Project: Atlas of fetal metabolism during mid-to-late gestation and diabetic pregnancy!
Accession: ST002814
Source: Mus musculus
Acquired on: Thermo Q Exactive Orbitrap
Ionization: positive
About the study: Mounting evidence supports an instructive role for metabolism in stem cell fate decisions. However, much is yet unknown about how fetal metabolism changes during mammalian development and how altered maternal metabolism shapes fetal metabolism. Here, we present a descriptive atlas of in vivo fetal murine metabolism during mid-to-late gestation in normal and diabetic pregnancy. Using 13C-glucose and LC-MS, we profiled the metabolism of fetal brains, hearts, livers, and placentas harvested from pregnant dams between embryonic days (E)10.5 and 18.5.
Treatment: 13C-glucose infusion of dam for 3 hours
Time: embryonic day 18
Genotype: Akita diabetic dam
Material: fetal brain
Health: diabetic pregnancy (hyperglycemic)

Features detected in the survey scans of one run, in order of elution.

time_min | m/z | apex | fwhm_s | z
9.73 | 246.0362 | 1.4e4 | 13 | -
9.73 | 78.8970 | 1.3e4 | 26 | -
9.73 | 214.9707 | 1.2e4 | 45 | -
9.78 | 225.0156 | 1.8e5 | 17 | 1
9.78 | 132.0767 | 1.8e5 | 43 | -
9.78 | 375.1138 | 1.5e5 | 17 | 1
9.78 | 273.1473 | 1.3e5 | 26 | 1
9.78 | 283.0183 | 1.1e5 | 23 | 1
9.78 | 621.0671 | 9.2e4 | 33 | -
9.78 | 284.0831 | 7.0e4 | 20 | -
9.78 | 281.0731 | 6.6e4 | 17 | -
9.78 | 257.1529 | 6.4e4 | 36 | -
9.78 | 551.9521 | 4.8e4 | 36 | 1
9.78 | 744.0816 | 4.4e4 | 23 | -
9.78 | 267.0565 | 4.3e4 | 20 | -
9.78 | 264.0469 | 3.5e4 | 20 | -
9.78 | 521.0656 | 3.3e4 | 10 | -
9.78 | 621.9446 | 3.2e4 | 23 | -
9.78 | 790.0021 | 3.2e4 | 16 | -
9.78 | 207.0053 | 2.7e4 | 17 | -
9.78 | 127.0390 | 2.7e4 | 17 | -
9.78 | 284.1961 | 2.4e4 | 52 | -
9.78 | 282.0766 | 2.2e4 | 23 | -
9.78 | 300.1914 | 2.2e4 | 26 | -
9.78 | 244.0293 | 2.1e4 | 13 | -
9.78 | 472.1243 | 2.1e4 | 13 | -
9.78 | 503.1028 | 2.0e4 | 16 | -
9.78 | 228.0257 | 1.8e4 | 17 | -
9.78 | 993.9045 | 1.7e4 | 29 | -
9.78 | 189.1133 | 1.1e4 | 19 | -
9.78 | 162.1123 | 1.0e4 | 45 | -
9.78 | 206.1023 | 9.9e3 | 52 | -
9.78 | 157.0283 | 9.9e3 | 29 | -
9.83 | 277.1023 | 4.3e4 | 16 | -
9.83 | 262.1388 | 3.7e4 | 16 | -
9.83 | 462.1930 | 2.8e4 | 33 | -
9.83 | 679.2066 | 2.5e4 | 23 | -
9.83 | 993.7068 | 2.2e4 | 49 | -
9.83 | 993.3040 | 2.2e4 | 52 | -
9.83 | 409.0666 | 1.8e4 | 13 | -
9.83 | 229.1542 | 1.1e4 | 23 | -
9.83 | 227.2116 | 9.8e3 | 23 | -
9.89 | 287.0868 | 2.0e5 | 16 | 1
9.89 | 516.1848 | 1.4e5 | 16 | 1
9.89 | 322.1237 | 1.1e5 | 16 | -
9.89 | 305.0790 | 1.1e5 | 16 | -
9.89 | 305.0384 | 1.1e5 | 29 | -
9.89 | 304.9585 | 8.4e4 | 20 | -
9.89 | 488.1631 | 8.3e4 | 16 | -
9.89 | 565.1268 | 7.1e4 | 16 | -
9.89 | 424.1552 | 7.1e4 | 20 | 1
9.89 | 812.0923 | 6.8e4 | 16 | -
9.89 | 834.0643 | 5.0e4 | 16 | -
9.89 | 290.1451 | 4.8e4 | 23 | -
9.89 | 587.1089 | 4.5e4 | 16 | -
9.89 | 276.1550 | 4.3e4 | 23 | -
9.89 | 827.7537 | 4.0e4 | 29 | 3
9.89 | 993.5058 | 4.0e4 | 29 | -
9.89 | 383.2167 | 3.9e4 | 172 | -
9.89 | 241.0811 | 3.4e4 | 13 | -
9.89 | 206.1520 | 2.4e4 | 26 | -
9.89 | 363.1502 | 2.3e4 | 13 | -
9.89 | 304.1606 | 2.2e4 | 16 | -
9.89 | 452.1503 | 2.0e4 | 13 | -
9.89 | 451.1661 | 2.0e4 | 17 | -
9.89 | 378.1497 | 1.5e4 | 20 | -
9.89 | 332.1848 | 1.3e4 | 97 | -
9.89 | 131.0531 | 1.1e4 | 23 | -
9.89 | 114.0552 | 1.1e4 | 146 | -
9.89 | 266.1145 | 9.1e3 | 26 | -
9.94 | 647.1434 | 1.7e5 | 13 | 1
9.94 | 380.1292 | 1.0e5 | 20 | 1
9.94 | 263.0868 | 9.2e4 | 20 | -
9.94 | 612.1799 | 6.9e4 | 20 | -
9.94 | 547.1636 | 6.8e4 | 16 | -
9.94 | 446.1161 | 6.6e4 | 20 | -
9.94 | 158.0443 | 6.1e4 | 20 | -
9.94 | 136.0214 | 4.5e4 | 433 | -
9.94 | 368.0934 | 4.1e4 | 20 | -
9.94 | 269.0763 | 3.7e4 | 13 | -
9.94 | 117.1024 | 3.0e4 | 32 | -
9.94 | 76.2736 | 3.0e4 | 16 | -
9.94 | 70.2409 | 2.9e4 | 13 | -
9.94 | 145.0970 | 2.3e4 | 49 | -
9.94 | 203.1833 | 2.3e4 | 299 | -
9.94 | 288.9782 | 1.3e4 | 33 | -
9.94 | 394.1884 | 1.3e4 | 50 | -
10.00 | 404.0246 | 1.9e5 | 20 | 1
10.00 | 709.6469 | 1.1e5 | 33 | -
10.00 | 305.1563 | 8.9e4 | 23 | -
10.00 | 187.0001 | 5.7e4 | 23 | -
10.00 | 305.0344 | 5.7e4 | 23 | -
10.00 | 349.0613 | 4.5e4 | 20 | -
10.00 | 394.1447 | 3.5e4 | 23 | -
10.00 | 204.0267 | 3.2e4 | 20 | -
10.00 | 384.0701 | 2.7e4 | 17 | -
10.00 | 447.0381 | 2.5e4 | 17 | -
10.00 | 425.0430 | 2.1e4 | 16 | -
10.00 | 203.2269 | 1.3e4 | 13 | -
10.00 | 203.0737 | 1.2e4 | 16 | -
10.05 | 212.0590 | 1.2e5 | 13 | -
10.05 | 291.0818 | 1.0e5 | 19 | -
10.05 | 192.0501 | 7.3e4 | 19 | -
10.05 | 290.0976 | 6.5e4 | 23 | -
10.05 | 240.1419 | 5.0e4 | 433 | -
10.05 | 265.0556 | 4.3e4 | 33 | -
10.05 | 617.1541 | 3.8e4 | 30 | -
10.05 | 426.0064 | 2.2e4 | 16 | -
10.05 | 204.1472 | 2.0e4 | 26 | -
10.05 | 257.1685 | 1.6e4 | 191 | -
10.05 | 206.0550 | 1.0e4 | 33 | -
10.11 | 147.1127 | 7.9e4 | 36 | -
10.11 | 313.0634 | 2.9e4 | 16 | -
10.11 | 554.1411 | 2.3e4 | 23 | -
10.11 | 89.0714 | 1.2e4 | 127 | -
10.11 | 332.0531 | 1.1e4 | 117 | -
10.16 | 212.1749 | 1.1e5 | 43 | -
10.16 | 301.1519 | 5.7e4 | 23 | -
10.16 | 537.0978 | 4.2e4 | 20 | 2
10.16 | 746.0961 | 4.0e4 | 20 | -
10.16 | 189.1344 | 1.7e4 | 33 | -
10.16 | 712.2184 | 1.2e4 | 33 | -
10.16 | 104.0825 | 1.1e4 | 27 | -
10.16 | 118.1003 | 9.4e3 | 23 | -
10.16 | 118.1203 | 9.3e3 | 65 | -
10.16 | 157.0737 | 8.6e3 | 23 | -
10.16 | 156.1281 | 7.8e3 | 26 | -
10.22 | 309.1649 | 1.5e5 | 23 | 1
10.22 | 238.0375 | 1.1e5 | 20 | -
10.22 | 194.1174 | 1.0e5 | 252 | -
10.22 | 355.0182 | 7.5e4 | 20 | -
10.22 | 669.0779 | 6.1e4 | 16 | 1
10.22 | 399.1438 | 5.2e4 | 30 | 1
10.22 | 212.1084 | 3.7e4 | 51 | -
10.22 | 372.0447 | 3.5e4 | 17 | -
10.22 | 613.1059 | 3.3e4 | 20 | -
10.22 | 228.1956 | 2.7e4 | 455 | -
10.22 | 320.1084 | 2.5e4 | 20 | -
10.22 | 734.1073 | 1.8e4 | 24 | -
10.22 | 159.0762 | 1.4e4 | 65 | -
10.22 | 153.2878 | 1.4e4 | 13 | -
10.22 | 89.1078 | 1.4e4 | 13 | -
10.22 | 117.0660 | 1.3e4 | 432 | -
10.22 | 171.0884 | 1.3e4 | 26 | -
10.22 | 274.1757 | 1.2e4 | 13 | -
10.22 | 189.1134 | 1.0e4 | 120 | -
10.22 | 173.1169 | 9.7e3 | 110 | -
10.22 | 277.0949 | 9.6e3 | 20 | -
10.22 | 156.0250 | 8.7e3 | 30 | -
10.22 | 330.2017 | 8.1e3 | 68 | -
10.22 | 384.2199 | 6.9e3 | 17 | -
10.27 | 212.0136 | 1.7e5 | 13 | 1
10.27 | 100.1125 | 1.5e5 | 37 | 1
10.27 | 188.1155 | 1.5e5 | 13 | 2
10.27 | 308.0814 | 1.3e5 | 13 | 2
10.27 | 250.0505 | 1.3e5 | 26 | 1
10.27 | 212.1056 | 1.2e5 | 57 | -
10.27 | 590.0883 | 1.0e5 | 17 | 1
10.27 | 277.1025 | 9.6e4 | 17 | -
10.27 | 375.2230 | 9.0e4 | 17 | -
10.27 | 651.1079 | 6.6e4 | 20 | 1
10.27 | 146.1651 | 5.6e4 | 23 | -
10.27 | 382.1997 | 4.9e4 | 26 | 1
10.27 | 824.2457 | 3.1e4 | 16 | -
10.27 | 70.5706 | 2.6e4 | 17 | -
10.27 | 624.1431 | 2.3e4 | 17 | -
10.27 | 171.1377 | 2.2e4 | 49 | -
10.27 | 484.1156 | 1.9e4 | 13 | -
10.27 | 754.1767 | 1.8e4 | 16 | -
10.27 | 931.2235 | 1.8e4 | 13 | -
10.27 | 625.1415 | 1.7e4 | 13 | -
10.27 | 315.1852 | 1.6e4 | 16 | -
10.27 | 171.0532 | 1.4e4 | 27 | -
10.27 | 118.0521 | 1.3e4 | 23 | -
10.27 | 439.2101 | 1.2e4 | 16 | -
10.27 | 423.1822 | 1.1e4 | 54 | -
10.27 | 118.0725 | 1.1e4 | 55 | -
10.27 | 83.0609 | 1.1e4 | 102 | -
10.27 | 141.0909 | 1.0e4 | 121 | -
10.27 | 240.1704 | 9.2e3 | 96 | -
10.27 | 187.0963 | 6.9e3 | 104 | -
10.33 | 212.0620 | 1.5e5 | 27 | 1
10.33 | 212.1790 | 1.3e5 | 17 | -
10.33 | 212.1309 | 1.0e5 | 17 | -
10.33 | 657.1217 | 3.6e4 | 20 | -
10.33 | 612.1260 | 3.2e4 | 20 | -
10.33 | 330.0724 | 2.5e4 | 40 | -
10.33 | 749.0796 | 1.8e4 | 20 | -
10.33 | 104.0594 | 1.3e4 | 78 | -
10.33 | 735.1009 | 1.3e4 | 17 | -
10.33 | 556.1370 | 1.3e4 | 13 | -
10.33 | 152.0705 | 1.0e4 | 100 | -
10.33 | 186.1236 | 1.0e4 | 212 | -
10.33 | 262.1433 | 9.9e3 | 184 | -
10.33 | 151.0865 | 9.1e3 | 124 | -
10.33 | 200.1280 | 8.7e3 | 94 | -
10.33 | 201.1122 | 8.5e3 | 114 | -
10.33 | 198.1235 | 8.4e3 | 97 | -
10.38 | 86.0606 | 1.2e5 | 30 | -
10.38 | 733.1057 | 5.9e4 | 24 | -
10.38 | 245.0765 | 4.2e4 | 17 | -
10.38 | 270.0577 | 1.8e4 | 14 | -
10.38 | 755.0882 | 1.5e4 | 17 | -
10.38 | 387.1391 | 1.4e4 | 31 | -
10.38 | 388.1087 | 1.4e4 | 14 | -
10.38 | 775.2104 | 1.0e4 | 27 | -
10.38 | 171.1717 | 8.5e3 | 100 | -
10.38 | 317.1535 | 8.2e3 | 20 | -
10.44 | 711.1253 | 1.2e5 | 17 | 1
10.44 | 248.0760 | 8.4e4 | 20 | -
10.44 | 249.0713 | 5.6e4 | 20 | -
10.44 | 285.0689 | 1.9e4 | 17 | -
10.44 | 243.1372 | 1.7e4 | 124 | -
10.44 | 95.0608 | 1.1e4 | 117 | -
10.44 | 113.0712 | 6.3e3 | 31 | -
10.49 | 212.0115 | 1.0e5 | 20 | -
10.49 | 224.9784 | 1.9e4 | 20 | -
10.49 | 202.9971 | 1.5e4 | 20 | -
10.49 | 218.9747 | 1.2e4 | 14 | -
10.49 | 158.9124 | 1.2e4 | 14 | -
10.49 | 300.9736 | 9.6e3 | 14 | -
10.49 | 240.9565 | 7.6e3 | 14 | -
10.55 | 142.9385 | 6.9e4 | 20 | -
10.55 | 244.0232 | 3.0e4 | 20 | -
10.55 | 260.0008 | 2.1e4 | 20 | -
10.55 | 164.9204 | 1.8e4 | 17 | -
10.55 | 198.9431 | 1.6e4 | 35 | -
10.55 | 183.9651 | 1.4e4 | 14 | -
10.55 | 397.1018 | 1.3e4 | 14 | -
10.55 | 277.0315 | 1.1e4 | 24 | -
10.55 | 113.0905 | 1.1e4 | 66 | -
10.55 | 193.9880 | 9.4e3 | 31 | -
10.61 | 338.0299 | 1.2e4 | 14 | -
10.61 | 528.9235 | 1.2e4 | 21 | -
10.61 | 294.0579 | 1.0e4 | 24 | -
10.61 | 314.1703 | 9.1e3 | 24 | -
10.61 | 183.1016 | 8.8e3 | 94 | -
10.66 | 547.9707 | 1.0e5 | 24 | 1
10.66 | 484.9746 | 9.8e4 | 24 | 1
10.66 | 523.9708 | 6.8e4 | 28 | 1
10.66 | 466.0127 | 6.7e4 | 24 | 1
10.66 | 506.9575 | 6.4e4 | 28 | 1
10.66 | 506.9427 | 3.9e4 | 24 | 1
10.66 | 189.0902 | 3.1e4 | 21 | -
10.66 | 205.1294 | 2.6e4 | 27 | -
10.66 | 564.9973 | 2.6e4 | 28 | -
10.66 | 507.0272 | 1.8e4 | 24 | -
10.66 | 524.9548 | 1.7e4 | 24 | -
10.66 | 604.9193 | 1.5e4 | 21 | -
10.66 | 528.9397 | 1.4e4 | 28 | -
10.66 | 626.9018 | 1.3e4 | 28 | -
10.66 | 541.9813 | 1.2e4 | 24 | -
10.66 | 254.1608 | 1.1e4 | 28 | -
10.66 | 152.0560 | 1.1e4 | 24 | -
10.66 | 270.1806 | 9.6e3 | 84 | -
10.66 | 192.1673 | 8.9e3 | 108 | -
10.66 | 195.0650 | 7.3e3 | 87 | -
10.66 | 150.0582 | 5.8e3 | 28 | -
10.66 | 81.0453 | 5.8e3 | 28 | -
10.72 | 210.0608 | 1.7e5 | 17 | -
10.72 | 216.0192 | 9.7e4 | 21 | -
10.72 | 217.0226 | 8.2e4 | 21 | -
10.72 | 230.9899 | 5.4e4 | 17 | -
10.72 | 211.0641 | 5.2e4 | 21 | -
10.72 | 212.0684 | 4.5e4 | 21 | -
10.72 | 268.0657 | 2.8e4 | 14 | -
10.72 | 256.0297 | 2.8e4 | 24 | -
10.72 | 218.0259 | 2.5e4 | 21 | -
10.72 | 190.1568 | 2.4e4 | 24 | -
10.72 | 563.9483 | 2.0e4 | 21 | -
10.72 | 231.9930 | 1.8e4 | 17 | -
10.72 | 232.9967 | 1.6e4 | 17 | -
10.72 | 296.0973 | 1.6e4 | 14 | -
10.72 | 569.9528 | 1.4e4 | 31 | -
10.72 | 193.0341 | 1.3e4 | 17 | -
10.72 | 224.0759 | 1.3e4 | 17 | -
10.72 | 274.0402 | 1.3e4 | 21 | -
10.72 | 487.9953 | 1.1e4 | 21 | -
10.72 | 238.0919 | 1.0e4 | 14 | -
10.72 | 233.1494 | 9.7e3 | 17 | -
10.72 | 561.9680 | 8.6e3 | 21 | -
10.72 | 522.0073 | 8.5e3 | 14 | -
10.72 | 258.0364 | 8.1e3 | 14 | -
10.72 | 164.1280 | 7.2e3 | 56 | -
10.72 | 106.0501 | 5.9e3 | 27 | -
10.78 | 297.0562 | 6.2e4 | 24 | -
10.78 | 189.1508 | 3.0e4 | 21 | -
10.78 | 298.0595 | 2.5e4 | 24 | -
10.78 | 299.0626 | 2.1e4 | 24 | -
10.78 | 236.9980 | 1.7e4 | 35 | -
10.78 | 278.0115 | 1.5e4 | 28 | -
10.78 | 385.0669 | 1.4e4 | 14 | -
10.78 | 257.0330 | 1.0e4 | 14 | -
10.78 | 189.1234 | 1.0e4 | 83 | -
10.78 | 100.0397 | 5.8e3 | 24 | -
10.84 | 606.0833 | 5.8e4 | 21 | 1
10.84 | 264.0710 | 3.0e4 | 21 | -
10.84 | 368.0403 | 2.9e4 | 21 | -
10.84 | 189.1869 | 1.8e4 | 24 | -
10.84 | 609.0929 | 1.3e4 | 18 | -
10.84 | 286.0530 | 1.1e4 | 14 | -
10.90 | 298.1867 | 4.7e4 | 48 | -
10.90 | 406.1448 | 4.1e4 | 18 | -
10.90 | 189.2275 | 2.4e4 | 31 | -
10.90 | 363.9879 | 7.3e3 | 18 | -
10.96 | 369.2489 | 1.0e5 | 28 | 1
10.96 | 322.9920 | 4.1e4 | 35 | 1
10.96 | 185.1283 | 2.3e4 | 32 | -
10.96 | 342.0061 | 1.7e4 | 28 | -
10.96 | 347.0227 | 1.7e4 | 31 | -
10.96 | 344.0127 | 1.6e4 | 31 | -
10.96 | 343.0092 | 1.3e4 | 31 | -
10.96 | 400.9687 | 8.6e3 | 21 | -
10.96 | 133.0608 | 5.3e3 | 17 | -
11.01 | 483.9910 | 8.7e4 | 28 | -
11.01 | 133.1136 | 3.9e4 | 17 | -
11.01 | 133.0916 | 2.9e4 | 14 | -
11.01 | 133.0580 | 2.7e4 | 17 | -
11.01 | 546.9860 | 1.3e4 | 28 | -
11.01 | 522.9869 | 1.2e4 | 25 | -
11.01 | 116.0846 | 9.9e3 | 24 | -
11.01 | 505.9740 | 9.2e3 | 25 | -
11.01 | 159.1239 | 7.0e3 | 63 | -
11.01 | 206.1022 | 6.8e3 | 87 | -
11.01 | 157.0857 | 6.6e3 | 60 | -
11.01 | 185.9902 | 6.5e3 | 60 | -
11.07 | 357.2488 | 1.0e5 | 28 | 1
11.07 | 306.0925 | 6.6e4 | 17 | -
11.07 | 155.0789 | 6.1e4 | 25 | -
11.07 | 344.1842 | 5.1e4 | 25 | -
11.07 | 136.1071 | 3.0e4 | 25 | -
11.07 | 505.9577 | 2.8e4 | 25 | -
11.07 | 179.1284 | 2.5e4 | 28 | -
11.07 | 163.1075 | 2.3e4 | 28 | -
11.07 | 328.0744 | 2.2e4 | 17 | -
11.07 | 527.0331 | 1.8e4 | 14 | -
11.07 | 177.0609 | 1.8e4 | 28 | -
11.07 | 188.1755 | 1.6e4 | 70 | -
11.07 | 70.0659 | 1.4e4 | 28 | -
11.07 | 196.0930 | 1.4e4 | 21 | -
11.07 | 195.0589 | 1.3e4 | 21 | -
11.07 | 527.9406 | 1.2e4 | 25 | -
11.07 | 137.1104 | 9.0e3 | 14 | -
11.07 | 177.0866 | 8.2e3 | 35 | -
11.07 | 180.9038 | 5.2e3 | 49 | -
11.13 | 133.0558 | 5.4e4 | 28 | -
11.13 | 464.0804 | 5.2e4 | 21 | 1
11.13 | 203.0064 | 4.7e4 | 124 | -
11.13 | 116.0372 | 1.3e4 | 24 | -
11.13 | 116.1037 | 1.0e4 | 17 | -
11.13 | 486.0621 | 9.0e3 | 14 | -
11.13 | 133.0863 | 8.3e3 | 25 | -
11.13 | 253.0967 | 7.5e3 | 14 | -
11.19 | 306.0749 | 3.3e4 | 17 | -
11.19 | 158.9219 | 8.8e3 | 67 | -
11.19 | 240.9247 | 6.7e3 | 49 | -
11.19 | 150.0265 | 5.5e3 | 17 | -
11.25 | 212.0630 | 5.8e4 | 49 | -
11.25 | 424.1012 | 2.9e4 | 18 | -
11.25 | 250.0376 | 2.7e4 | 66 | 1
11.25 | 372.0345 | 2.4e4 | 21 | -
11.25 | 205.0041 | 8.1e3 | 94 | -
11.25 | 274.1756 | 7.2e3 | 42 | -
11.25 | 340.0624 | 7.2e3 | 24 | -
11.30 | 142.9480 | 6.8e4 | 80 | -
11.30 | 144.1018 | 2.8e4 | 35 | -
11.30 | 218.9839 | 2.5e4 | 168 | -
11.30 | 217.9498 | 1.9e4 | 87 | -
11.30 | 239.9320 | 9.2e3 | 60 | -
11.30 | 405.1987 | 7.7e3 | 60 | -
11.30 | 204.0074 | 4.8e3 | 25 | -
11.36 | 161.0738 | 2.5e4 | 18 | -
11.36 | 220.9248 | 1.6e4 | 77 | -
11.36 | 223.9540 | 1.6e4 | 67 | -
11.36 | 188.1391 | 1.4e4 | 24 | -
11.36 | 161.1068 | 1.3e4 | 28 | -
11.36 | 340.0186 | 1.2e4 | 18 | -
11.36 | 118.0521 | 9.7e3 | 104 | -
11.36 | 161.1227 | 8.8e3 | 21 | -
11.36 | 143.0484 | 8.1e3 | 87 | -
11.36 | 157.1698 | 4.6e3 | 28 | -
11.36 | 144.1382 | 4.5e3 | 32 | -
11.42 | 372.2154 | 4.4e4 | 21 | -
11.42 | 183.1102 | 2.7e4 | 21 | -
11.42 | 164.9299 | 2.3e4 | 80 | -
11.42 | 201.9725 | 1.9e4 | 80 | -
11.42 | 384.9664 | 1.5e4 | 53 | -
11.42 | 96.9577 | 1.1e4 | 67 | -
11.42 | 104.0826 | 8.9e3 | 84 | -
11.42 | 260.0101 | 8.8e3 | 91 | -
11.42 | 118.1007 | 8.6e3 | 66 | -
11.42 | 239.9637 | 7.8e3 | 49 | -
11.42 | 223.0901 | 7.4e3 | 14 | -
11.42 | 179.0276 | 7.3e3 | 49 | -
11.42 | 170.1287 | 5.1e3 | 25 | -
11.42 | 100.0397 | 4.8e3 | 21 | -
11.48 | 341.0026 | 1.2e5 | 56 | -
11.48 | 358.0291 | 9.2e4 | 21 | -
11.48 | 362.9844 | 6.0e4 | 52 | -
11.48 | 163.0327 | 2.0e4 | 76 | -
